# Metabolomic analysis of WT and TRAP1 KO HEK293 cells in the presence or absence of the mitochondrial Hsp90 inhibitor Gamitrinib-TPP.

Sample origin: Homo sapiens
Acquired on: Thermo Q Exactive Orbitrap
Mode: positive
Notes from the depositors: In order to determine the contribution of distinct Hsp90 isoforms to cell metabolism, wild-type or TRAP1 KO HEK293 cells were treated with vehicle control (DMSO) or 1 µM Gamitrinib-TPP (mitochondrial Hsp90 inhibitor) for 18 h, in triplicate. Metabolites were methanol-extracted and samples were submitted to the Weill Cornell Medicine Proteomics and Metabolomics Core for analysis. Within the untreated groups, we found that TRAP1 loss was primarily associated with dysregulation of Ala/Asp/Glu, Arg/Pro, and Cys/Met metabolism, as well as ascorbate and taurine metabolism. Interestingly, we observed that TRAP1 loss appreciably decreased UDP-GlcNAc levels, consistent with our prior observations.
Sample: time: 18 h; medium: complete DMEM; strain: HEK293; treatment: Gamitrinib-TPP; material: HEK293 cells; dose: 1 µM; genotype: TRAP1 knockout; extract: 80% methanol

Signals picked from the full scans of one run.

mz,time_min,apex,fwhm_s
300.892,21.12,7.4e4,22
404.865,21.12,7.3e4,10
180.088,21.12,7.2e4,13
112.083,21.12,7.0e4,8
192.088,21.12,7.0e4,14
86.072,21.12,6.6e4,11
159.113,21.12,6.4e4,10
146.081,21.12,6.3e4,16
103.050,21.14,2.3e5,16
127.098,21.14,2.2e5,13
170.092,21.14,2.2e5,16
112.051,21.14,2.2e5,14
157.108,21.14,2.2e5,13
206.140,21.14,2.2e5,13
176.093,21.14,2.1e5,14
80.050,21.14,2.0e5,16
141.114,21.14,2.0e5,13
225.060,21.14,1.9e5,10
208.119,21.14,1.8e5,13
218.139,21.14,1.7e5,14
141.102,21.14,1.6e5,13
127.075,21.14,1.5e5,14
210.135,21.14,1.5e5,13
171.088,21.14,1.4e5,13
220.119,21.14,1.4e5,13
120.056,21.14,1.4e5,12
142.123,21.14,1.4e5,14
136.051,21.14,1.4e5,13
157.097,21.14,1.3e5,16
191.093,21.14,1.1e5,13
109.101,21.14,1.0e5,16
129.055,21.14,1.0e5,16
172.108,21.14,1.0e5,13
215.158,21.14,9.8e4,33
171.076,21.14,9.6e4,16
180.159,21.14,9.5e4,24
141.128,21.14,9.2e4,16
181.072,21.14,8.8e4,13
118.061,21.14,8.8e4,14
221.151,21.14,8.6e4,12
86.073,21.14,7.9e4,10
131.118,21.14,7.4e4,11
236.150,21.14,7.1e4,12
187.038,21.14,7.0e4,11
257.933,21.14,6.9e4,22
91.050,21.14,6.3e4,8
198.171,21.14,6.3e4,11
185.154,21.14,6.2e4,16
134.045,21.14,5.8e4,11
133.086,21.14,5.6e4,10
182.129,21.14,5.5e4,9
168.077,21.16,2.0e5,14
127.050,21.16,2.0e5,14
204.124,21.16,2.0e5,14
159.077,21.16,1.9e5,16
135.066,21.16,1.8e5,13
169.072,21.16,1.8e5,13
184.108,21.16,1.8e5,14
155.082,21.16,1.7e5,14
185.103,21.16,1.6e5,13
219.135,21.16,1.6e5,13
70.065,21.16,1.5e5,16
180.077,21.16,1.5e5,18
151.112,21.16,1.4e5,14
177.087,21.16,1.4e5,14
139.112,21.16,1.4e5,16
164.082,21.16,1.3e5,14
193.109,21.16,1.2e5,13
115.075,21.16,1.2e5,14
239.114,21.16,1.2e5,13
149.023,21.16,1.2e5,17
145.061,21.16,1.1e5,14
137.071,21.16,1.1e5,16
132.084,21.16,1.1e5,12
157.086,21.16,1.1e5,13
176.962,21.16,1.1e5,58
139.050,21.16,1.0e5,7
172.072,21.16,1.0e5,13
191.129,21.16,1.0e5,13
131.045,21.16,9.1e4,16
121.064,21.16,9.0e4,12
108.068,21.16,8.9e4,11
209.103,21.16,8.8e4,13
222.135,21.16,8.7e4,11
173.104,21.16,8.4e4,12
144.138,21.16,8.1e4,16
174.087,21.16,7.9e4,16
198.087,21.16,7.8e4,13
213.098,21.16,6.8e4,17
192.134,21.16,6.7e4,8
125.060,21.16,6.7e4,11
235.204,21.16,6.6e4,10
131.070,21.16,6.3e4,16
125.034,21.16,6.1e4,5
186.124,21.16,5.4e4,9
141.091,21.18,2.0e5,16
100.051,21.18,2.0e5,14
118.050,21.18,1.9e5,16
208.156,21.18,1.8e5,13
198.135,21.18,1.7e5,13
